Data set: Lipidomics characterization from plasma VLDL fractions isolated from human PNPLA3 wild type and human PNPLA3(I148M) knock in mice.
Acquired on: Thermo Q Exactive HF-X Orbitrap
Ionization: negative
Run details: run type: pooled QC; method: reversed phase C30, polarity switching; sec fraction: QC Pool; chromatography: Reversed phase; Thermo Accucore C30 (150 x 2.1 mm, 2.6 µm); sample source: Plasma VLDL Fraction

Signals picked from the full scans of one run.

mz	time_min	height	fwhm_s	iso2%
627.5834	22.56	1.8e5	22	-
798.6074	22.56	1.6e5	19	-
610.5671	22.56	1.3e5	11	-
384.0838	22.56	1.2e5	10	-
878.8618	22.56	1.2e5	3	-
229.0375	22.58	1.5e5	11	-
401.3266	22.58	1.5e5	27	-
201.1130	22.58	1.1e5	11	-
494.9706	22.58	1.1e5	7	-
534.8678	22.58	1.1e5	10	-
1666.9614	22.59	3.6e5	83	-
975.9699	22.59	2.0e5	31	-
231.1100	22.59	1.5e5	12	-
1156.0402	22.59	1.3e5	15	-
300.9762	22.61	1.7e5	18	-
683.6468	22.61	1.2e5	17	-
877.8590	22.62	1.9e5	19	-
815.8612	22.62	1.6e5	10	-
1171.9929	22.62	1.3e5	16	-
765.7342	22.64	3.6e5	76	-
236.9300	22.64	1.6e5	16	-
1144.9649	22.64	1.3e5	13	-
1201.0261	22.64	1.2e5	10	-
241.1444	22.64	9.3e4	7	-
1041.9142	22.64	9.3e4	11	-
903.9123	22.65	2.0e5	12	-
822.8002	22.65	1.9e5	4	-
567.4991	22.65	1.2e5	7	-
200.9191	22.65	1.2e5	5	-
490.8593	22.65	1.1e5	8	-
584.8417	22.65	1.1e5	8	-
248.9496	22.66	2.8e5	11	-
571.5187	22.66	1.8e5	11	-
1210.1001	22.66	1.4e5	15	-
554.5260	22.66	1.2e5	14	-
554.8744	22.68	2.9e5	12	-
301.1156	22.68	2.4e5	25	-
1366.9790	22.68	1.5e5	16	-
556.8703	22.68	1.1e5	6	-
282.0983	22.69	1.3e5	6	-
837.8186	22.71	2.0e5	42	-
248.8294	22.72	1.8e5	18	-
269.1404	22.72	9.4e4	6	-
249.0094	22.74	2.4e5	17	-
854.9621	22.74	2.0e5	62	-
1001.0484	22.74	1.7e5	10	-
315.0823	22.74	1.6e5	14	-
224.8676	22.75	2.9e5	70	-
986.0293	22.75	2.6e5	9	-
292.0905	22.75	2.5e5	11	-
280.9669	22.75	2.4e5	11	-
467.9484	22.75	2.2e5	13	-
773.8135	22.75	2.0e5	18	-
1014.0608	22.75	2.0e5	17	-
241.0946	22.75	2.0e5	18	-
843.8931	22.75	1.9e5	7	-
278.1111	22.75	1.9e5	20	-
1211.1033	22.75	1.7e5	51	-
905.8917	22.75	1.7e5	28	-
833.8310	22.75	1.7e5	23	-
257.1256	22.75	1.4e5	17	-
301.5262	22.75	1.3e5	18	-
819.8194	22.77	3.6e5	11	-
957.9982	22.77	3.2e5	13	-
694.6819	22.77	3.2e5	7	-
1126.0061	22.77	3.0e5	35	-
979.9657	22.77	2.7e5	10	-
790.8126	22.77	2.6e5	8	-
875.8810	22.77	2.3e5	11	-
367.9075	22.77	2.0e5	14	-
851.8467	22.77	2.0e5	3	-
469.4269	22.77	1.9e5	15	-
247.9800	22.77	1.9e5	19	-
253.0891	22.77	1.7e5	20	-
526.4933	22.77	1.7e5	7	-
689.6837	22.77	1.6e5	10	-
258.1215	22.77	1.2e5	13	-
943.9821	22.78	3.6e5	7	-
300.0817	22.78	3.1e5	10	-
378.9190	22.78	3.1e5	5	-
310.9314	22.78	3.0e5	10	-
264.9346	22.78	3.0e5	10	-
1020.0342	22.78	2.9e5	7	-
455.1519	22.78	2.7e5	10	-
787.8296	22.78	2.7e5	19	-
992.0035	22.78	2.6e5	11	-
737.5818	22.78	2.6e5	22	-
907.9077	22.78	2.5e5	11	-
762.7808	22.78	2.4e5	15	-
440.4196	22.78	2.3e5	155	-
402.9855	22.78	2.3e5	9	-
400.1092	22.78	2.2e5	18	-
343.9261	22.78	1.8e5	6	-
400.9100	22.78	1.7e5	5	-
386.1301	22.78	1.7e5	14	-
385.1350	22.78	1.7e5	9	-
298.9580	22.78	1.6e5	7	-
446.9067	22.78	1.5e5	13	-
489.9304	22.78	1.5e5	9	-
244.1068	22.78	1.5e5	45	-
757.6486	22.78	1.4e5	17	-
468.8977	22.78	1.3e5	4	-
514.8937	22.78	1.2e5	10	-
901.9347	22.80	3.7e5	11	-
1069.9426	22.80	3.6e5	21	-
581.5547	22.80	3.5e5	9	-
428.1020	22.80	3.4e5	11	-
972.0132	22.80	3.4e5	10	-
540.5093	22.80	3.1e5	10	-
734.7495	22.80	3.0e5	10	-
212.9877	22.80	3.0e5	7	-
525.4906	22.80	2.9e5	11	-
414.1249	22.80	2.8e5	8	-
1036.0268	22.80	2.8e5	11	-
749.7392	22.80	2.8e5	5	-
929.9663	22.80	2.7e5	19	-
346.9977	22.80	2.4e5	7	-
931.9447	22.80	2.4e5	19	-
1011.8727	22.80	2.3e5	26	-
333.9386	22.80	2.3e5	12	-
1048.0666	22.80	2.3e5	5	-
1007.9972	22.80	2.2e5	9	-
904.9171	22.80	2.2e5	18	-
331.1132	22.80	2.1e5	4	-
512.4776	22.80	2.1e5	54	-
294.9518	22.80	2.1e5	9	-
879.8764	22.80	2.1e5	6	-
342.0537	22.80	1.9e5	10	-
267.0105	22.80	1.8e5	9	-
1056.1071	22.80	1.7e5	3	-
308.9165	22.80	1.7e5	4	-
623.6266	22.80	1.7e5	10	-
1015.0662	22.80	1.7e5	6	-
805.8018	22.80	1.7e5	19	-
1065.0623	22.80	1.7e5	5	-
421.9429	22.80	1.6e5	9	-
300.1317	22.80	1.5e5	15	-
681.6694	22.80	1.4e5	7	-
401.9258	22.80	1.4e5	5	-
773.6434	22.80	1.4e5	15	-
661.6524	22.80	1.2e5	10	-
745.7466	22.80	1.2e5	6	-
863.8853	22.80	1.1e5	5	-
847.8505	22.81	3.4e5	16	-
568.5408	22.81	3.3e5	8	-
238.9318	22.81	3.3e5	10	-
1000.0458	22.81	3.0e5	7	-
204.9702	22.81	2.9e5	8	-
443.1513	22.81	2.8e5	11	-
442.8951	22.81	2.8e5	13	-
1155.0400	22.81	2.8e5	42	-
951.9333	22.81	2.5e5	6	-
801.8455	22.81	2.5e5	8	-
510.8825	22.81	2.3e5	10	-
1028.0762	22.81	2.3e5	7	-
313.0468	22.81	2.3e5	17	-
314.1090	22.81	2.1e5	14	-
815.8616	22.81	1.9e5	10	-
710.6483	22.81	1.9e5	12	-
399.1502	22.81	1.7e5	7	-
871.9238	22.81	1.2e5	9	-
262.9897	22.81	1.1e5	5	-
706.7184	22.82	3.5e5	13	-
413.0909	22.82	3.2e5	15	-
280.0903	22.82	2.8e5	10	-
993.0057	22.82	2.6e5	10	-
820.8230	22.82	2.4e5	23	-
249.2130	22.82	2.4e5	9	-
224.8708	22.82	2.1e5	8	-
218.0781	22.82	1.7e5	75	-
777.7699	22.82	1.6e5	6	-
230.0976	22.84	2.5e5	11	-
294.1796	22.84	1.9e5	11	-
248.8287	22.84	1.6e5	21	-
373.2948	22.85	1.3e5	14	-
501.4409	22.87	2.2e5	19	-
588.8357	22.87	1.6e5	13	-
384.9495	22.89	1.6e5	30	-
539.4678	22.89	1.4e5	4	-
247.7948	22.89	1.3e5	5	-
250.1598	22.89	1.3e5	5	-
249.0089	22.90	2.9e5	11	-
472.9364	22.90	1.4e5	36	-
610.5683	22.90	1.4e5	6	-
428.9641	22.91	3.4e5	147	-
877.8593	22.91	1.9e5	13	-
582.5369	22.91	1.4e5	8	-
905.8919	22.93	1.7e5	12	-
1200.0238	22.93	1.6e5	37	-
506.8727	22.93	1.6e5	9	-
1210.0976	22.93	1.6e5	4	-
642.5982	22.93	1.2e5	6	-
543.4876	22.93	1.1e5	12	-
201.1494	22.93	9.9e4	7	-
653.6374	22.96	1.2e5	6	-
1184.0733	22.96	1.2e5	5	-
710.6468	22.96	1.0e5	4	-
317.2324	22.97	1.2e5	7	-
816.8645	22.97	1.1e5	8	-
656.9496	22.97	1.1e5	15	-
